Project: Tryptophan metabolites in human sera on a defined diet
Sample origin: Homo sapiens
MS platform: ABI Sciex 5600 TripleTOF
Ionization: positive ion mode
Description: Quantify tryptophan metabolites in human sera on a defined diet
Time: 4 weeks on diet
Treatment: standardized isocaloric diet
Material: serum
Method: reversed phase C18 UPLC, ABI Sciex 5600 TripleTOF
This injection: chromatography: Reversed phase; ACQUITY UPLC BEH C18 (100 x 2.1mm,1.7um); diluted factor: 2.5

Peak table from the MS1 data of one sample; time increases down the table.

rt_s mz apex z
554 262.887 1.3e2 -
554 119.968 1.3e2 -
554 125.072 1.3e2 -
554 112.085 1.2e2 -
554 104.018 1.2e2 -
554 366.271 1.2e2 -
554 100.940 1.1e2 -
554 368.287 1.0e2 -
554 158.097 9.6e1 -
557 233.142 6.6e2 -
557 281.170 4.3e2 -
557 69.999 4.3e2 -
557 100.965 4.2e2 -
557 190.954 3.9e2 -
557 251.157 3.8e2 -
557 55.937 3.5e2 -
557 99.977 3.2e2 -
557 267.153 3.0e2 -
557 97.963 2.8e2 -
557 84.003 2.7e2 -
557 137.074 2.5e2 -
557 463.347 2.4e2 -
557 70.996 1.7e2 -
557 138.992 1.6e2 -
557 252.131 1.5e2 -
557 87.949 1.3e2 -
557 127.052 1.3e2 -
557 90.954 9.8e1 -
557 215.997 9.5e1 -
557 181.951 7.9e1 -
557 393.347 7.7e1 -
557 96.052 6.9e1 -
557 223.194 6.9e1 -
561 285.204 2.1e2 -
561 337.205 1.2e2 -
561 225.986 1.2e2 -
561 241.136 8.7e1 -
561 219.922 8.6e1 -
561 253.137 8.2e1 -
561 79.005 8.0e1 -
564 275.921 1.3e2 -
564 274.119 1.0e2 -
564 155.097 1.0e2 -
566 60.048 9.8e2 -
566 183.121 8.3e2 -
566 241.169 7.5e2 -
566 315.217 6.4e2 -
566 171.016 2.4e2 -
566 155.123 2.1e2 -
566 268.134 9.5e1 -
566 127.088 9.4e1 -
566 144.080 9.3e1 -
568 271.238 8.3e2 -
568 352.290 7.1e2 -
568 195.933 7.1e2 -
568 171.097 5.8e2 -
568 136.075 5.5e2 -
568 325.201 4.9e2 -
568 267.192 4.8e2 -
568 141.973 4.7e2 -
568 300.181 4.7e2 -
568 118.097 4.5e2 -
568 236.966 3.8e2 -
568 235.158 3.6e2 -
568 292.224 3.3e2 -
568 136.124 3.3e2 -
568 279.127 3.2e2 -
568 149.108 3.0e2 -
568 403.141 2.9e2 -
568 297.206 2.8e2 -
568 135.130 2.8e2 -
568 135.093 2.7e2 -
568 191.125 2.7e2 -
568 336.172 2.7e2 -
568 129.983 2.6e2 -
568 129.080 2.6e2 -
568 195.158 2.6e2 -
568 140.106 2.5e2 -
568 193.107 2.4e2 -
568 294.278 2.4e2 -
568 303.923 2.4e2 -
568 103.964 2.2e2 -
568 128.082 2.1e2 -
568 186.241 1.9e2 -
568 135.939 1.8e2 -
568 110.070 1.6e2 -
568 184.905 1.6e2 -
568 367.345 1.5e2 -
568 86.104 1.4e2 -
568 218.953 1.4e2 -
568 143.121 1.4e2 -
568 110.018 1.2e2 -
568 118.133 1.2e2 -
568 131.963 8.9e1 -
568 122.092 8.5e1 -
568 207.159 8.4e1 -
575 212.188 6.1e2 -
575 232.163 4.8e2 -
575 209.106 2.0e2 -
575 138.001 1.1e2 -
575 293.229 8.6e1 -
577 113.973 5.0e2 -
577 275.923 3.0e2 -
577 212.150 2.9e2 -
577 90.514 2.6e2 -
577 101.949 2.1e2 -
577 122.976 1.9e2 -
577 127.051 1.8e2 -
577 99.957 1.8e2 -
577 219.126 1.8e2 -
577 144.998 1.7e2 -
577 175.995 1.6e2 -
577 160.980 1.5e2 -
577 181.949 1.4e2 -
577 83.946 1.3e2 -
577 115.100 1.1e2 -
577 102.100 9.4e1 -
577 192.127 8.5e1 -
580 355.153 5.0e2 -
580 111.090 3.6e2 -
580 155.122 3.6e2 -
580 109.111 1.5e2 -
580 61.011 1.3e2 -
582 225.175 6.9e2 -
582 139.089 2.3e2 -
582 129.066 1.8e2 -
582 199.117 1.4e2 -
584 84.003 2.6e2 -
584 277.174 2.0e2 -
584 163.094 1.6e2 -
584 251.192 9.4e1 -
587 269.168 9.3e2 -
587 157.982 3.3e2 -
587 150.142 2.5e2 -
587 149.108 2.5e2 -
587 221.141 2.5e2 -
587 356.157 2.3e2 -
587 155.018 2.1e2 -
587 197.109 2.0e2 -
587 145.969 2.0e2 -
587 211.157 1.8e2 -
587 145.063 1.8e2 -
587 141.107 1.8e2 -
587 188.076 1.3e2 -
587 125.997 1.3e2 -
587 327.119 1.2e2 -
587 195.141 1.0e2 -
589 285.202 9.9e2 -
589 115.974 8.1e2 -
589 126.976 6.6e2 -
589 237.139 6.3e2 -
589 355.218 6.1e2 -
589 97.969 5.4e2 -
589 128.963 5.1e2 -
589 213.135 5.0e2 -
589 195.123 3.6e2 -
589 55.011 3.1e2 -
589 117.970 2.9e2 -
589 265.173 2.8e2 -
589 142.980 2.7e2 -
589 263.157 2.7e2 -
589 373.231 2.6e2 -
589 94.973 2.5e2 -
589 223.159 2.3e2 -
589 291.193 2.0e2 -
589 299.222 2.0e2 -
589 194.139 2.0e2 -
589 179.128 1.4e2 -
589 235.196 1.3e2 -
589 351.348 1.2e2 -
589 85.001 1.2e2 -
589 239.264 1.1e2 -
589 262.889 1.1e2 -
589 323.184 1.1e2 -
589 59.052 9.7e1 -
589 353.232 8.2e1 -
589 111.972 8.0e1 -
589 68.998 7.0e1 -
591 145.944 8.6e2 -
591 122.108 8.2e2 -
591 335.167 8.2e2 -
591 191.127 5.3e2 -
591 149.038 4.8e2 -
591 389.301 4.3e2 -
591 187.079 4.2e2 -
591 220.137 3.9e2 -
591 130.062 3.8e2 -
591 165.109 3.4e2 -
591 249.139 3.1e2 -
591 114.101 3.0e2 -
591 253.211 3.0e2 -
591 234.118 2.9e2 -
591 261.161 2.9e2 -
591 307.191 2.7e2 -
591 140.107 2.6e2 -
591 140.001 2.4e2 -
591 203.075 2.3e2 -
591 344.201 2.3e2 -
591 186.007 2.2e2 -
591 383.342 2.2e2 -
591 241.280 2.2e2 -
591 353.360 2.1e2 -
591 167.936 2.1e2 -
591 221.179 2.1e2 -
591 123.092 1.9e2 -
591 91.061 1.9e2 -
591 147.129 1.7e2 -
591 333.189 1.7e2 -
591 275.195 1.6e2 -
591 191.958 1.6e2 -
591 84.051 1.6e2 -
591 125.976 1.5e2 -
591 107.960 1.4e2 -
591 94.073 1.3e2 -
591 142.100 1.3e2 -
591 141.083 1.3e2 -
591 144.010 1.1e2 -
591 179.092 1.1e2 -
591 293.208 1.1e2 -
591 125.074 9.2e1 -
591 112.086 8.2e1 -
591 292.263 7.0e1 -
593 139.126 7.9e2 -
593 300.104 6.1e2 -
593 331.250 4.6e2 1
593 205.109 3.4e2 -
593 121.112 3.0e2 -
593 309.206 2.2e2 -
593 155.096 1.4e2 -
593 123.128 9.1e1 -
593 247.159 8.9e1 -
596 373.235 8.4e2 -
596 181.105 2.2e2 -
596 281.172 2.1e2 -
596 237.178 1.9e2 -
596 225.985 1.9e2 -
596 212.158 1.8e2 -
596 158.170 1.8e2 -
596 116.984 1.4e2 -
596 281.207 1.4e2 -
596 167.087 1.4e2 -
596 93.078 1.2e2 -
596 183.097 1.1e2 -
596 141.997 1.1e2 -
596 171.165 9.9e1 -
596 126.067 9.5e1 -
596 144.996 8.6e1 -
596 209.964 7.7e1 -
598 126.973 5.0e2 -
598 214.204 4.6e2 -
598 153.107 4.5e2 -
598 157.138 3.8e2 -
598 224.190 3.3e2 -
598 143.121 2.5e2 -
598 107.095 2.4e2 -
598 69.049 2.4e2 -
598 247.122 2.2e2 -
598 128.983 1.6e2 -
598 433.334 1.2e2 -
598 310.275 1.1e2 -
598 144.117 1.1e2 -
600 135.093 4.0e2 -
600 97.109 2.6e2 -
600 167.124 1.8e2 -
600 53.847 1.5e2 -
603 239.152 1.0e3 -
603 153.143 6.0e2 -
603 135.129 4.2e2 -
603 223.195 3.8e2 -
603 213.172 3.1e2 -
603 181.142 2.1e2 -
607 258.919 1.1e2 -
610 329.233 2.8e2 -
612 193.143 4.2e2 -
612 375.279 1.4e2 -
616 243.188 3.5e2 -
616 267.190 3.1e2 -
616 267.155 1.2e2 -
619 229.170 6.2e2 -
619 151.091 5.2e2 -
619 373.268 3.2e2 -
619 293.172 3.1e2 -
619 107.094 2.4e2 -
619 175.131 1.8e2 -
619 147.129 1.7e2 -
619 328.289 1.7e2 -
619 125.998 1.6e2 -
619 123.091 1.5e2 -
619 477.364 1.4e2 -
619 118.133 1.1e2 -
619 98.992 1.1e2 -
619 275.920 1.0e2 -
619 137.976 1.0e2 -
619 151.939 9.2e1 -
619 118.948 7.7e1 -
619 185.005 7.4e1 -
619 165.144 7.0e1 -
621 124.976 1.0e3 -
621 255.189 9.4e2 -
621 273.202 6.8e2 -
621 126.975 6.7e2 -
621 219.199 5.1e2 -
621 113.974 4.0e2 -
621 334.276 3.8e2 -
621 84.003 3.2e2 -
621 276.265 2.9e2 -
621 221.142 2.6e2 -
621 108.090 2.6e2 -
621 141.003 1.9e2 -
621 169.104 1.9e2 -
621 251.155 1.8e2 -
621 279.156 1.4e2 -
621 353.363 1.1e2 -
621 133.114 1.0e2 -
621 139.089 9.7e1 -
621 155.098 8.7e1 -
621 348.257 8.0e1 -
621 99.053 7.4e1 -
621 83.055 6.9e1 -
621 122.091 6.8e1 -
623 330.306 8.0e2 -
623 197.176 7.4e2 1
623 254.202 6.4e2 -
623 129.066 5.6e2 -
623 197.139 4.9e2 -
623 172.996 3.6e2 -
623 199.118 2.8e2 -
623 101.068 2.7e2 -
623 116.982 2.3e2 -
623 95.093 2.3e2 -
623 91.062 2.1e2 -
623 111.054 1.9e2 -
623 102.961 1.6e2 -
623 211.157 1.6e2 -
623 137.109 1.0e2 -
623 82.021 9.7e1 -
623 209.139 8.0e1 -
626 179.162 4.8e2 -
626 161.149 3.2e2 -
626 207.160 1.9e2 -
626 287.228 1.6e2 -
626 366.269 1.4e2 -
626 225.175 1.2e2 -
626 255.263 7.1e1 -
628 247.161 4.6e2 -
628 265.176 3.5e2 -
628 228.219 7.5e1 -
630 227.209 1.0e3 -
630 253.173 3.9e2 -
630 309.210 3.9e2 -
630 291.195 2.0e2 -
630 225.140 9.8e1 -
633 417.304 2.6e2 -
633 239.119 2.0e2 -
633 388.256 1.6e2 -
633 165.108 1.4e2 -
633 209.106 1.0e2 -
633 195.122 9.6e1 -
633 371.147 8.8e1 -
633 175.995 7.5e1 -
633 93.077 7.5e1 -
635 355.254 5.4e2 -
635 249.177 6.9e1 -
642 321.208 2.5e2 -
642 158.171 9.2e1 -
642 172.012 8.8e1 -
644 427.251 9.3e2 1
644 387.251 8.0e2 -
644 405.262 2.9e2 -
644 339.308 1.7e2 -
644 128.979 9.9e1 -
644 103.965 8.9e1 -
646 261.141 6.1e2 -
646 229.169 5.5e2 -
646 332.260 3.8e2 -
649 97.110 8.5e2 -
649 330.305 3.8e2 -
649 143.121 3.8e2 -
649 153.107 3.7e2 -
649 308.257 3.0e2 -
649 294.277 2.6e2 -
649 135.094 2.4e2 -
649 383.341 1.9e2 -
649 387.287 1.3e2 -
651 107.094 3.6e2 -
651 248.191 3.0e2 -
651 331.250 2.8e2 -
651 301.188 2.3e2 -
651 325.244 1.8e2 -
651 113.044 1.1e2 -
653 275.922 1.3e2 -
653 171.098 1.3e2 -
653 258.919 1.3e2 -
656 221.139 1.0e2 -
660 237.137 1.0e3 -
660 98.970 9.6e2 -
660 117.945 8.7e2 -
660 217.130 6.1e2 -
660 128.964 5.2e2 -
660 145.944 4.8e2 -
